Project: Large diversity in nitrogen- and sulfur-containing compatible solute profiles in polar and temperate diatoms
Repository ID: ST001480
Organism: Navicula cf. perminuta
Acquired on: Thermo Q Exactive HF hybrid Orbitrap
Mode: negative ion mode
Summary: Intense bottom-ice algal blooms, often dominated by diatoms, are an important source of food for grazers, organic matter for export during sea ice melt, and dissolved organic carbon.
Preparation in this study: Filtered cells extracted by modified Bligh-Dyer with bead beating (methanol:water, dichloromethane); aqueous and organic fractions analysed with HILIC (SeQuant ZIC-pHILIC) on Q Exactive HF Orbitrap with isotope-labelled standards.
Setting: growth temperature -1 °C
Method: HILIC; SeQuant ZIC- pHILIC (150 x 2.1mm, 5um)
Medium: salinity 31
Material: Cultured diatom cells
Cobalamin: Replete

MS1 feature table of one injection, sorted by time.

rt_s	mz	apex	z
298	101.060	1.1e5	-
299	100.984	1.4e5	-
300	60.957	2.9e5	-
300	61.010	1.4e5	-
300	154.946	1.1e5	-
301	61.027	2.7e5	-
301	159.067	1.9e5	-
301	133.051	1.9e5	-
301	129.091	8.2e4	-
302	60.947	3.5e5	-
302	61.036	2.9e5	-
302	65.013	2.7e5	-
302	111.055	1.6e5	-
302	124.050	1.3e5	-
304	61.017	6.9e5	-
304	227.442	1.7e5	-
304	87.008	1.1e5	-
304	146.024	1.1e5	-
305	217.108	1.4e5	-
306	61.007	2.2e5	-
307	107.024	1.5e5	-
309	101.023	1.3e5	-
310	60.973	1.4e5	-
310	101.060	1.1e5	-
310	72.008	1.0e5	-
311	61.009	1.5e5	-
312	61.027	2.8e5	-
313	261.096	3.7e5	-
313	213.074	2.8e5	-
313	214.080	2.5e5	-
313	141.000	1.7e5	-
313	293.176	1.4e5	-
314	120.056	5.1e5	-
314	121.051	5.0e5	-
314	130.040	4.7e5	-
314	133.051	4.3e5	-
314	131.035	3.7e5	-
314	118.040	3.7e5	-
314	145.051	3.4e5	-
314	105.045	3.3e5	-
